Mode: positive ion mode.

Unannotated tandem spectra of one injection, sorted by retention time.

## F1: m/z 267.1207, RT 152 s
115.0539,0.05 117.0678,0.05 128.0606,0.04 129.0694,0.07 144.0560,0.04 157.0675,0.06 159.0783,0.11 170.0717,0.04 187.0766,0.14 189.0917,0.09
203.0705,0.07 204.0798,0.09 219.1015,0.07 231.1020,0.09 249.1117,1.00 250.1148,0.16 267.1205,0.11

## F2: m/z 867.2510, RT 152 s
156.0116,0.31 158.0061,0.06 249.1096,0.24 250.1167,0.08 267.1221,0.10 268.1223,0.04 285.0220,1.00 286.0237,0.16 287.0185,0.33 543.1664,0.05
564.1743,0.06 602.2137,0.05 605.2265,0.12

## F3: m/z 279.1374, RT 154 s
85.0291,0.06 107.0505,0.12 109.0249,0.08 131.0490,0.09 141.0688,0.07 143.0738,0.09 153.0696,0.06 155.0514,0.06 159.1107,0.06 165.0858,0.09
199.0777,0.11 207.0684,0.06 209.0914,0.06 211.0733,0.51 212.0834,0.13 215.1561,0.07 218.0735,0.11 225.0895,0.28 227.0685,0.06 237.0888,0.21
238.0954,0.12 258.0874,0.13 262.1372,0.06 263.1247,0.07 267.0901,0.38 268.0876,0.06 271.0269,0.09 279.1393,1.00

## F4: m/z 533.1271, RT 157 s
91.0395,0.08 139.0409,0.06 151.0394,0.14 159.1106,0.08 167.0661,0.09 184.0699,0.07 186.0366,0.07 209.1487,0.09 217.0504,0.09 265.0985,0.07
265.1562,0.07 267.1443,0.10 279.1652,0.07 283.1860,0.08 290.1006,0.09 291.1238,0.19 293.1409,0.11 295.0884,0.07 297.0714,0.07 307.1476,0.10
309.1209,0.07 315.1359,0.09 323.1463,0.13 325.2159,0.07 335.0789,0.13 401.1875,0.10 531.1923,0.07 533.1282,1.00

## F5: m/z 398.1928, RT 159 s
150.0660,0.09 248.1381,0.36 249.1468,0.05 266.1500,1.00 267.1564,0.15 396.2088,0.05 398.1880,0.12

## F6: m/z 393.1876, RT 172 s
85.0300,0.02 107.0898,0.02 120.0789,0.02 121.1053,0.02 144.9888,0.02 148.0514,0.02 149.1291,0.02 151.0359,0.02 167.0808,0.02 169.0825,0.02
179.1046,0.02 181.0532,0.04 181.0782,0.02 185.1302,0.02 190.0445,0.02 195.0030,0.02 195.0330,0.02 207.1047,0.02 229.0841,0.03 237.0728,0.02
249.0695,0.02 257.1996,0.02 264.1311,0.07 265.1545,0.02 333.7278,0.02 349.1815,0.02 391.1845,0.07 393.1878,1.00

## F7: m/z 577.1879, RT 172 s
137.1050,0.08 139.0369,0.10 181.0440,0.14 191.1465,0.07 209.0807,0.17 234.0883,0.07 235.0972,0.14 265.1424,0.12 267.1358,0.08 279.1033,0.06
291.1196,0.08 291.1664,0.08 295.1497,0.11 305.1483,0.12 307.1254,0.08 307.1514,0.14 331.1168,0.08 337.1526,0.09 363.1775,0.13 385.1268,0.07
414.1723,0.07 416.1719,0.08 423.2000,0.10 463.2041,0.08 472.0872,0.07 474.6784,0.07 575.1737,0.17 577.1937,1.00

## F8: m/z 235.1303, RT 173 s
92.0392,0.09 101.0622,0.09 123.0418,0.09 129.0529,0.08 155.1037,0.07 159.1282,0.05 161.0608,0.09 162.0946,0.07 163.0675,0.12 165.9662,0.06
169.0109,0.07 170.0572,0.14 175.0741,0.08 177.0544,0.05 180.0727,0.06 187.0780,0.10 198.0797,0.08 202.0312,0.09 202.0808,0.07 204.0263,0.07
206.0741,0.07 217.1068,0.07 219.1416,0.06 235.1306,1.00

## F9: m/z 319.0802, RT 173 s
84.0817,0.09 87.0422,0.08 99.0725,0.08 107.0469,0.07 117.0712,0.09 128.0799,0.08 139.0403,0.18 147.0427,0.09 152.0862,0.07 155.0986,0.09
159.1177,0.06 165.0183,0.15 165.0520,0.21 167.0339,1.00 168.0883,0.07 172.1081,0.09 211.0683,0.12 237.8411,0.10 241.0757,0.10 242.0829,0.08
245.1248,0.09 255.0537,0.07 267.0946,0.08 275.1068,0.08 277.1425,0.08 284.1623,0.07 301.1815,0.14 304.1679,0.07

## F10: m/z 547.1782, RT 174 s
85.0301,0.05 167.0714,0.10 181.0463,0.06 194.1307,0.06 209.0887,0.05 211.0907,0.05 219.0452,0.05 237.0795,0.05 265.1440,0.09 267.1567,0.12
273.1022,0.05 291.1175,0.05 295.1717,0.07 305.0776,0.05 305.1328,0.06 307.1527,0.54 308.1551,0.27 309.1659,0.15 315.0949,0.06 341.1515,0.06
359.1071,0.05 361.0374,0.05 385.1484,0.08 385.7058,0.05 452.1968,0.05 544.1857,0.06 545.2694,0.05 547.1818,1.00

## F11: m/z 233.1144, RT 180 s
95.0521,0.06 107.0485,0.06 115.0554,0.05 124.9891,0.06 134.9788,0.06 135.0636,0.06 139.0062,0.06 139.1336,0.07 146.1097,0.05 148.0455,0.09
156.9937,0.07 165.0703,0.09 167.0427,0.07 173.1268,0.06 180.0594,0.08 185.0435,0.06 187.1502,0.06 195.0819,0.05 216.0628,0.07 217.1137,0.12
221.0960,0.09 225.0213,0.06 233.1145,1.00

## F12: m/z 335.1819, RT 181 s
97.0693,0.04 123.0813,0.05 129.0517,0.04 141.0500,0.05 159.1154,0.10 167.1497,0.04 174.1012,0.03 182.0916,0.04 197.1153,0.04 205.0821,0.05
209.0828,0.05 209.1519,0.04 219.0843,0.04 221.1163,0.04 227.0959,0.05 242.1044,0.05 243.0515,0.04 247.1268,0.06 251.1250,0.05 252.0741,0.05
261.1935,0.04 273.0937,0.07 290.0805,0.04 315.1639,0.04 317.1728,0.04 333.1024,0.08 333.1652,0.20 335.1854,1.00
